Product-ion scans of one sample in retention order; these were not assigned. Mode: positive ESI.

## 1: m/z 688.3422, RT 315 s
576.356 4
473.277 4
461.194 6
460.193 8
424.726 3
388.658 3
365.131 4
364.146 12
363.144 48
360.181 4
337.147 4
336.153 24
335.148 100
327.212 6
326.209 27
295.212 4
293.132 4
279.152 7
268.120 4
268.073 17
250.063 5
240.071 4
235.117 4
229.152 12
228.171 4
227.124 6
221.098 5
212.149 8
211.143 57
184.152 11
183.150 52
147.115 5
116.069 12
95.059 4
87.102 3
71.068 3

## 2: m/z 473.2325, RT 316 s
473.236 18
470.249 13
438.246 12
415.255 12
402.299 11
379.267 11
350.139 11
344.141 12
328.196 11
314.167 14
314.125 12
300.149 15
283.119 12
283.088 16
282.088 15
280.094 12
275.079 15
251.079 13
243.127 11
229.151 15
228.141 11
226.152 11
223.164 10
213.063 10
199.125 10
194.117 15
191.047 12
185.108 11
185.072 18
171.074 11
130.064 100
129.099 14
117.070 11
110.071 12
98.062 12
91.055 12

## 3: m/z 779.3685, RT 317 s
779.367 6
752.421 4
734.363 4
587.300 4
505.325 5
473.253 4
472.320 4
472.240 14
468.283 4
463.704 4
412.655 5
375.175 5
355.158 11
332.154 4
326.207 5
310.141 5
309.141 26
308.138 100
281.146 9
280.144 59
245.136 6
236.113 4
230.110 8
229.155 5
227.121 5
226.119 9
213.170 4
198.128 6
197.130 6
182.149 4
171.147 4
167.086 4
146.078 4
125.067 5
118.089 5
86.099 5

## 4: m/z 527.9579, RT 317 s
518.233 15
397.233 12
384.187 14
383.184 18
382.172 12
359.176 13
353.176 50
342.145 13
308.136 20
281.146 19
281.092 11
280.144 100
256.223 11
254.122 13
254.071 33
253.119 17
249.127 20
248.137 17
246.121 11
242.212 23
229.153 10
212.083 28
201.130 10
188.104 10
172.079 13
171.093 27
170.058 10
159.091 30
158.099 12
144.080 11
131.069 17
130.065 90
129.101 16
120.081 24
110.072 10
86.096 12

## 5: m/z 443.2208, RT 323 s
443.222 100
339.156 11
337.133 3
333.129 3
327.162 4
326.159 7
315.180 3
310.094 3
305.126 4
299.150 4
269.098 3
268.148 3
249.128 5
234.099 3
225.115 3
224.122 4
223.107 3
222.105 9
221.108 5
220.143 3
220.110 21
211.145 3
205.084 3
195.091 6
168.083 4
167.067 3
149.070 3
145.089 3
144.082 7
130.065 9
116.089 3
106.074 8
105.070 65
103.055 4
102.046 3
79.052 3

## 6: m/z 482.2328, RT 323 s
482.231 5
340.163 8
339.202 2
339.160 37
338.152 7
337.145 3
222.102 4
221.095 7
175.117 2
145.084 16
144.081 100
143.070 4
129.100 2
115.053 3

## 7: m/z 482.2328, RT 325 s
482.232 8
341.164 2
340.161 6
339.159 28
338.152 4
337.144 5
222.101 3
221.094 6
195.089 3
145.084 12
144.081 100
143.073 5
117.068 4

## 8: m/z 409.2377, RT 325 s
409.237 100
396.226 3
384.113 3
340.164 16
339.250 3
339.159 75
333.717 3
321.205 3
296.227 4
283.162 3
275.158 3
266.129 3
246.080 3
237.125 3
223.107 4
222.102 13
221.099 3
203.154 3
195.092 7
185.104 3
183.088 5
183.047 3
182.090 3
176.967 3
167.063 3
164.930 3
164.091 3
163.084 3
157.106 3
154.066 4
150.942 3
137.084 3
134.068 3
130.064 8
114.057 3
109.042 3

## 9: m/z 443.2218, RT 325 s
443.223 87
428.219 9
387.138 9
355.148 9
339.155 16
338.148 11
337.880 9
337.142 13
326.166 12
306.684 9
305.118 10
287.106 9
285.178 9
282.199 10
268.105 9
255.082 11
251.106 10
249.139 9
240.136 9
238.104 12
221.095 19
220.109 26
209.091 17
181.101 11
169.070 9
156.079 17
145.085 16
144.080 19
133.067 12
132.103 9
130.066 15
129.116 9
111.100 9
110.072 19
106.071 17
105.070 100

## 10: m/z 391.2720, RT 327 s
391.273 100
389.261 7
346.199 4
336.211 8
335.210 30
332.092 3
327.168 3
322.192 4
321.193 14
306.370 3
287.709 3
278.162 4
266.132 7
265.132 10
257.166 3
255.149 4
227.156 6
198.138 3
187.088 3
180.097 3
175.015 3
172.096 4
171.090 14
166.101 5
160.100 3
149.024 4
143.116 3
140.998 4
139.093 3
130.068 3
122.990 3
120.078 5
117.071 4
110.072 5
105.070 5
85.970 3

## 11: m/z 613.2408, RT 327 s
576.324 16
571.261 13
499.265 16
483.231 15
482.233 54
454.216 13
406.223 20
396.206 14
389.171 15
388.194 16
380.829 14
369.189 15
353.185 13
340.165 39
339.159 100
334.146 17
326.171 14
281.126 20
247.051 17
244.163 15
211.146 16
209.049 13
203.145 13
203.076 13
175.128 14
148.069 13
147.076 18
146.073 13
138.026 13
136.080 13
130.066 22
120.082 17
115.081 13
102.093 15
95.091 15
91.062 14

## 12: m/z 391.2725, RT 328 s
391.273 100
389.240 5
336.209 7
335.212 31
327.166 3
321.194 11
319.997 3
305.093 4
302.818 3
302.161 3
265.133 13
257.165 6
257.029 3
243.105 3
241.165 3
219.203 3
219.023 3
213.121 3
209.101 3
208.997 3
196.065 3
187.086 8
182.088 3
172.092 4
171.091 20
155.932 3
152.143 6
149.024 5
134.981 3
134.068 3
133.967 3
133.053 3
131.075 3
130.066 3
115.963 3
57.892 3

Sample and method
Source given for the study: environmental samples
MS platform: maXis
Preparation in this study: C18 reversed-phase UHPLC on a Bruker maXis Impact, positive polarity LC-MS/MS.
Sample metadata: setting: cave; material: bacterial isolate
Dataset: Cave Bacteria Metabolic Profiling
